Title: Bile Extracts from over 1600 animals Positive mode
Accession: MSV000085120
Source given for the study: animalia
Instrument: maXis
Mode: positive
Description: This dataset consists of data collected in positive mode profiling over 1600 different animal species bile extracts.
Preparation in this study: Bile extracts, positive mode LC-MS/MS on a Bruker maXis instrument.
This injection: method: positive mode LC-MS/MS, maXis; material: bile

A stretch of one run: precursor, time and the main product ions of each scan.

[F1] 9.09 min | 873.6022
Ion m/z   Relative
-------------------
226.955   17
621.483   11
745.479   12
746.485   11
804.466   17
804.548   50
805.552   26
806.560   9
813.517   8
873.601   100

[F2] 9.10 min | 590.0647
Ion m/z   Relative
-------------------
178.090   36
333.239   34
521.412   23
587.345   25
587.421   100
587.463   87
588.358   21
588.397   21
588.454   56
590.068   45

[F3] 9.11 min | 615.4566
Ion m/z   Relative
-------------------
216.919   3
323.216   5
349.236   3
351.246   4
359.249   3
612.471   4
613.353   3
613.410   7
613.479   10
615.458   100

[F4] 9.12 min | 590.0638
Ion m/z   Relative
-------------------
178.090   49
200.954   16
333.237   15
521.425   18
587.367   13
587.461   100
587.526   21
588.366   13
588.467   48
590.064   72

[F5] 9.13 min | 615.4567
Ion m/z   Relative
-------------------
317.215   7
323.206   8
323.226   13
333.202   6
335.241   7
351.234   9
359.251   10
547.243   6
613.462   17
615.463   100

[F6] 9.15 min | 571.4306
Ion m/z   Relative
-------------------
135.011   3
164.925   4
166.102   2
200.948   4
261.201   3
289.177   3
319.214   4
568.392   5
569.421   10
571.433   100

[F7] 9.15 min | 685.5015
Ion m/z   Relative
-------------------
333.240   11
351.241   5
467.289   5
617.479   5
682.460   6
682.552   6
683.389   7
683.434   12
683.513   13
685.501   100

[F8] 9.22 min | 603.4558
Ion m/z   Relative
-------------------
319.228   30
345.207   15
345.240   27
349.233   15
377.269   18
600.466   13
601.323   15
601.443   48
601.482   61
603.459   100

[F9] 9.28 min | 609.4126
Ion m/z   Relative
-------------------
200.956   47
225.106   17
273.168   11
317.204   21
331.216   11
539.438   11
606.477   39
607.398   32
607.445   90
609.421   100

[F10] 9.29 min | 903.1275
Ion m/z   Relative
-------------------
226.956   19
772.490   6
831.575   8
832.574   7
835.658   9
899.564   6
899.663   7
900.701   5
901.509   6
903.131   100

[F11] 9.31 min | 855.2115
Ion m/z   Relative
-------------------
184.075   3
226.941   3
283.265   3
299.050   4
355.060   4
361.018   3
851.604   4
853.477   4
853.617   4
855.211   100

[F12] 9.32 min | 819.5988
Ion m/z   Relative
-------------------
164.010   3
184.076   2
226.929   2
226.951   6
816.547   2
816.610   2
816.703   2
817.553   3
817.595   3
819.597   100

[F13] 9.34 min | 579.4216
Ion m/z   Relative
-------------------
142.937   4
164.924   7
184.892   5
327.132   5
327.227   11
523.361   6
576.463   10
577.407   6
577.449   7
579.421   100

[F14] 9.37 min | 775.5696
Ion m/z   Relative
-------------------
146.984   4
158.961   4
184.068   3
200.955   4
226.947   5
569.379   3
772.603   3
773.523   5
773.591   3
775.567   100

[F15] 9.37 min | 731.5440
Ion m/z   Relative
-------------------
184.074   6
226.953   2
252.882   1
256.264   1
477.287   1
479.310   1
728.492   2
729.410   2
729.511   6
731.540   100

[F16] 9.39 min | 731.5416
Ion m/z   Relative
-------------------
184.071   9
226.949   3
477.328   2
727.490   1
728.439   2
728.483   2
728.562   1
729.508   6
729.659   1
731.541   100

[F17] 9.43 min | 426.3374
Ion m/z   Relative
-------------------
109.102   3
149.103   3
165.096   3
188.074   8
398.199   3
398.304   76
399.230   3
399.304   15
400.310   5
426.336   100

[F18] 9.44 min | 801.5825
Ion m/z   Relative
-------------------
146.983   47
226.942   18
599.496   21
621.470   42
745.470   21
798.585   11
799.487   14
799.569   14
799.646   14
801.581   100

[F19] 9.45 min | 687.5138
Ion m/z   Relative
-------------------
109.109   2
245.225   3
333.234   2
335.254   3
615.495   7
616.488   4
651.450   2
685.473   5
685.600   3
687.514   100

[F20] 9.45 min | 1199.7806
Ion m/z   Relative
-------------------
205.125   2
352.900   2
816.623   2
830.572   2
1197.731  4
1199.776  100

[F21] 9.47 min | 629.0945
Ion m/z   Relative
-------------------
257.099   28
290.205   18
347.218   12
561.445   53
562.451   31
625.446   36
626.463   63
627.447   38
627.487   43
629.091   100

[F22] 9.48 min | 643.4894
Ion m/z   Relative
-------------------
200.952   1
234.145   1
351.201   1
351.254   2
363.231   1
389.257   1
531.382   1
641.482   2
641.547   2
643.488   100

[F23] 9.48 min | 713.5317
Ion m/z   Relative
-------------------
142.937   2
164.926   2
232.908   2
443.313   2
491.314   1
710.512   1
710.541   2
711.490   6
711.567   4
713.530   100

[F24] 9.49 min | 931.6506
Ion m/z   Relative
-------------------
216.924   17
226.951   26
273.195   8
362.921   15
804.553   15
849.652   10
863.672   8
928.712   11
929.677   11
931.651   100

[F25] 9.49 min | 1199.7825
Ion m/z   Relative
-------------------
226.931   8
362.922   7
377.226   5
655.548   5
691.472   7
801.707   5
830.531   6
1064.636  5
1197.757  6
1199.785  100

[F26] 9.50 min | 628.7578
Ion m/z   Relative
-------------------
226.944   10
345.227   8
460.323   9
561.448   29
562.452   17
563.460   7
625.438   29
626.384   8
626.469   28
628.758   100

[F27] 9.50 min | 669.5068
Ion m/z   Relative
-------------------
158.965   1
200.964   1
226.955   2
485.357   1
557.374   1
632.492   1
666.451   1
666.502   1
667.523   2
669.505   100

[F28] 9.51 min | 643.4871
Ion m/z   Relative
-------------------
209.119   4
331.205   3
351.251   5
387.250   3
640.450   3
641.416   3
641.463   10
641.507   6
641.593   3
643.492   100

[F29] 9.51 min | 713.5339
Ion m/z   Relative
-------------------
226.953   4
433.286   4
511.341   4
575.451   3
587.435   3
710.478   3
710.522   5
710.563   4
711.480   20
713.530   100

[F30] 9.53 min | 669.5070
Ion m/z   Relative
-------------------
135.008   1
158.963   4
226.952   4
351.246   1
557.380   2
667.360   1
667.402   2
667.439   2
667.477   2
669.508   100

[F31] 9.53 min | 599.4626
Ion m/z   Relative
-------------------
158.967   4
200.954   4
226.958   3
343.254   2
347.226   2
347.264   3
597.354   2
597.417   3
597.476   5
599.460   100

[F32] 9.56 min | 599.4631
Ion m/z   Relative
-------------------
158.964   9
200.952   17
226.947   8
305.206   4
318.200   4
331.216   5
573.622   3
596.466   5
597.449   10
599.465   100

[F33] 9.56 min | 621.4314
Ion m/z   Relative
-------------------
226.948   6
309.283   8
477.984   5
540.000   13
550.449   6
561.419   16
618.487   6
619.386   5
619.507   26
621.433   100

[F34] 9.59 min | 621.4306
Ion m/z   Relative
-------------------
257.110   15
455.988   20
475.995   21
477.983   20
540.009   100
558.017   36
561.393   21
619.424   30
619.491   33
621.435   85

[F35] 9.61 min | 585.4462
Ion m/z   Relative
-------------------
226.956   13
327.205   8
327.236   10
331.218   6
333.177   6
333.239   8
529.379   13
583.402   8
583.467   15
585.445   100

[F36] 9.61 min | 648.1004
Ion m/z   Relative
-------------------
252.261   14
264.266   74
265.271   18
351.252   18
632.622   20
644.477   18
645.434   28
645.502   100
646.461   40
646.505   48

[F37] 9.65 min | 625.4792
Ion m/z   Relative
-------------------
216.921   6
226.947   11
539.981   10
540.013   11
558.019   11
559.028   6
622.032   100
623.031   30
623.451   7
623.494   9

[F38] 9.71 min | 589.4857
Ion m/z   Relative
-------------------
158.950   5
158.963   5
190.924   6
331.222   9
333.237   61
334.246   21
335.240   10
586.449   6
587.473   15
589.477   100

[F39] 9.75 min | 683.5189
Ion m/z   Relative
-------------------
226.940   4
261.160   5
335.260   5
615.501   4
617.476   5
617.520   10
680.475   5
681.469   6
681.548   17
683.517   100

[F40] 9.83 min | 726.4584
Ion m/z   Relative
-------------------
685.433   100
686.436   42
687.439   11

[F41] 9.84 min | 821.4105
Ion m/z   Relative
-------------------
158.969   7
216.925   6
226.948   9
685.328   7
685.434   100
686.441   46
687.444   15
688.436   3
726.453   3

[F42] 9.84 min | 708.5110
Ion m/z   Relative
-------------------
439.181   14
495.260   77
496.266   18
551.328   100
552.330   43
607.394   71
608.388   30
663.453   44
664.438   19
706.523   15

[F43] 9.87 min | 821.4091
Ion m/z   Relative
-------------------
158.964   23
218.915   7
226.949   14
615.231   8
685.357   29
685.431   100
686.363   12
686.436   48
687.435   16
751.554   7

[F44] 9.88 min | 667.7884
Ion m/z   Relative
-------------------
158.966   13
226.955   21
496.260   6
664.470   7
664.528   6
664.599   6
665.463   16
665.508   13
665.558   6
667.787   100

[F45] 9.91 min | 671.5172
Ion m/z   Relative
-------------------
379.270   7
387.295   11
391.284   7
603.480   13
668.447   9
668.525   11
669.396   8
669.533   23
669.599   8
671.521   100

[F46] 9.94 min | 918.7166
Ion m/z   Relative
-------------------
158.968   6
226.952   19
256.262   100
257.135   3
257.267   14
258.271   4
294.940   3
780.530   5
782.564   3

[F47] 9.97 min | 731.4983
Ion m/z   Relative
-------------------
184.077   20
226.941   21
686.370   10
686.438   42
687.446   100
688.444   17
727.453   8
728.509   9
729.553   21
729.606   14

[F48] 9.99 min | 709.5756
Ion m/z   Relative
-------------------
200.955   9
495.267   16
496.263   10
551.303   11
577.499   15
607.384   15
663.453   14
707.502   9
707.553   10
709.571   100

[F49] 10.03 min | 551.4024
Ion m/z   Relative
-------------------
142.940   7
161.131   8
183.063   100
184.062   9
299.336   8
303.069   17
532.502   10
549.421   7
549.466   14
551.403   26

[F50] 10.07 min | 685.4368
Ion m/z   Relative
-------------------
226.953   1
427.322   1
615.491   2
616.487   1
619.510   1
682.467   1
682.544   1
683.446   2
683.558   6
685.435   100

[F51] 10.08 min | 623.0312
Ion m/z   Relative
-------------------
216.923   33
226.949   95
393.978   28
558.017   30
619.518   35
620.468   32
620.552   35
621.465   30
621.497   35
623.036   100

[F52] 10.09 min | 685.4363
Ion m/z   Relative
-------------------
216.920   1
290.208   1
427.324   1
615.449   1
619.492   1
619.526   1
682.530   1
683.417   2
683.559   8
685.436   100

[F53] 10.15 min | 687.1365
Ion m/z   Relative
-------------------
276.196   3
683.537   3
684.536   4
684.563   4
685.435   100
685.540   13
687.136   36

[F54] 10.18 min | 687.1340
Ion m/z   Relative
-------------------
530.419   3
617.520   5
683.521   5
684.515   4
684.554   4
685.326   9
685.433   100
685.534   11
687.132   27

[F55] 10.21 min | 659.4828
Ion m/z   Relative
-------------------
301.197   8
377.258   6
591.490   100
592.406   5
592.497   26
593.495   6
656.533   7
657.504   6
657.542   10
657.602   5

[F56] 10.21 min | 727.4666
Ion m/z   Relative
-------------------
226.953   15
591.494   100
592.497   34
685.359   14
685.438   94
686.383   9
686.434   38
687.447   10
724.546   10
725.566   14

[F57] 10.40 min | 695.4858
Ion m/z   Relative
-------------------
216.918   5
218.920   6
226.956   15
327.006   4
327.141   100
328.143   23
475.306   5
559.243   4
692.590   4
693.504   6

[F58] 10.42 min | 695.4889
Ion m/z   Relative
-------------------
158.967   10
200.956   9
216.923   8
226.950   21
294.940   9
327.086   9
327.142   100
328.145   12
692.544   12
695.481   27

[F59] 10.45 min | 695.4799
Ion m/z   Relative
-------------------
200.956   9
216.923   14
226.955   52
327.142   100
328.143   18
445.365   7
493.338   7
693.456   18
693.548   9
695.487   21

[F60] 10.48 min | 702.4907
Ion m/z   Relative
-------------------
158.964   9
226.952   100
227.957   7
294.940   9
362.930   16
430.912   10
631.528   7
632.516   5
699.520   8
700.534   9

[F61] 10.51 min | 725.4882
Ion m/z   Relative
-------------------
200.950   13
216.915   19
226.958   27
591.496   21
685.427   100
686.392   11
686.438   25
723.434   9
723.503   19
723.554   12

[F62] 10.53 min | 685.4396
Ion m/z   Relative
-------------------
200.953   6
216.927   6
226.947   7
617.478   7
617.515   17
619.519   6
682.581   6
683.504   11
683.551   8
685.440   100

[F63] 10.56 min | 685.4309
Ion m/z   Relative
-------------------
200.951   9
226.953   16
243.955   7
617.517   13
618.549   7
681.530   7
682.506   7
682.549   10
683.570   7
685.435   100

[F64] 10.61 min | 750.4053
Ion m/z   Relative
-------------------
158.967   3
226.931   4
226.956   4
693.353   3
709.377   100
710.275   7
710.382   39
711.382   43
712.372   15
750.414   4

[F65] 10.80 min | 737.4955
Ion m/z   Relative
-------------------
135.007   10
158.968   25
226.950   34
270.989   12
327.139   19
369.150   100
370.152   29
371.162   13
691.508   10
735.589   11

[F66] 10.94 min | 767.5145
Ion m/z   Relative
-------------------
164.008   12
226.952   100
294.941   23
362.922   49
430.863   6
430.910   21
498.905   9
724.506   6
763.591   6
765.600   8

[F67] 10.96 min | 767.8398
Ion m/z   Relative
-------------------
158.965   25
184.068   8
226.951   100
227.955   7
294.915   16
294.938   13
362.922   41
430.913   36
498.891   10
765.610   10

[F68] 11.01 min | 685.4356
Ion m/z   Relative
-------------------
134.990   7
201.077   8
226.955   8
235.176   7
619.529   36
620.522   10
683.496   16
683.552   8
683.597   20
685.438   100

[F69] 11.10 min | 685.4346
Ion m/z   Relative
-------------------
124.125   6
226.946   12
333.065   6
427.281   7
547.248   7
619.527   20
682.574   7
683.553   13
683.619   9
685.427   100

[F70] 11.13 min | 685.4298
Ion m/z   Relative
-------------------
158.968   9
178.090   6
226.941   5
269.985   5
616.250   5
619.521   9
681.547   5
683.543   10
683.598   6
685.433   100

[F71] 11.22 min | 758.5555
Ion m/z   Relative
-------------------
158.967   5
184.075   100
185.084   5
216.924   6
226.955   17
320.884   5
435.303   5
754.758   5
756.649   7
758.547   6

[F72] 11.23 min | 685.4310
Ion m/z   Relative
-------------------
142.943   8
158.970   11
176.062   6
226.952   10
247.002   6
547.258   6
618.588   9
619.517   8
682.616   6
685.440   100

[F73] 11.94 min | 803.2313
Ion m/z   Relative
-------------------
146.981   15
158.964   12
226.914   14
226.952   100
294.934   14
362.923   22
430.912   13
621.492   16
745.476   18
801.605   14

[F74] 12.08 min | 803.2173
Ion m/z   Relative
-------------------
158.965   8
165.099   7
226.952   100
362.926   23
430.912   22
498.901   9
621.440   9
621.497   12
745.478   15
746.489   10

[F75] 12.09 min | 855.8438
Ion m/z   Relative
-------------------
200.952   19
226.952   100
227.963   11
243.951   11
294.941   15
311.930   20
362.935   15
379.909   15
430.917   14
447.901   18

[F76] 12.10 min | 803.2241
Ion m/z   Relative
-------------------
146.987   21
226.908   12
226.952   100
362.910   23
430.915   14
621.488   20
622.483   16
745.480   24
746.489   17
801.669   11

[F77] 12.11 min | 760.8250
Ion m/z   Relative
-------------------
184.029   6
184.073   100
185.081   12
216.921   13
226.950   24
294.935   11
352.892   9
420.888   8
757.684   5
758.572   13

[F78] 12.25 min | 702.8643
Ion m/z   Relative
-------------------
158.967   25
184.064   3
226.952   100
227.958   4
294.936   5
362.925   12
430.917   5

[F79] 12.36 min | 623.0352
Ion m/z   Relative
-------------------
393.971   30
413.979   15
455.992   25
475.993   26
477.995   48
539.940   19
539.999   99
541.006   14
558.019   34
623.034   100

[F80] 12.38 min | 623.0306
Ion m/z   Relative
-------------------
331.954   13
393.971   28
415.968   12
455.983   14
475.994   24
477.989   37
540.002   100
541.002   14
558.014   29
623.033   93

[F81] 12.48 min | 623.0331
Ion m/z   Relative
-------------------
393.971   25
413.976   19
415.973   15
455.986   20
475.994   29
477.989   42
540.005   100
541.009   12
558.017   37
623.031   96

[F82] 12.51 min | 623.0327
Ion m/z   Relative
-------------------
393.971   25
413.978   18
415.971   14
455.987   19
475.995   26
477.989   44
540.007   99
541.007   14
558.017   38
623.033   100

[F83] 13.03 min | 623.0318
Ion m/z   Relative
-------------------
393.969   22
413.977   16
415.973   17
455.989   18
475.993   22
477.989   35
540.006   100
541.007   13
558.018   31
623.033   94

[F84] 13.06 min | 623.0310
Ion m/z   Relative
-------------------
331.955   12
393.971   19
413.974   16
455.988   20
475.992   25
477.987   33
540.006   100
541.008   14
558.015   35
623.031   93

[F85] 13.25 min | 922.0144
Ion m/z   Relative
-------------------
228.028   7
301.142   21
302.145   7
677.992   7
678.996   5
922.019   100

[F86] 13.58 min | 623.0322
Ion m/z   Relative
-------------------
331.952   14
393.970   22
413.977   16
415.969   13
455.986   20
475.992   24
477.989   38
540.005   100
558.016   38
623.030   96

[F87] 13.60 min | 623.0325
Ion m/z   Relative
-------------------
393.971   19
413.977   13
415.969   12
455.987   21
475.995   20
477.988   39
540.008   100
541.009   12
558.016   30
623.032   91

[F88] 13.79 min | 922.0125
Ion m/z   Relative
-------------------
301.102   11
301.142   18
302.145   6
678.028   6
922.019   100

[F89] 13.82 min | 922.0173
Ion m/z   Relative
-------------------
301.141   33
644.002   5
922.016   100
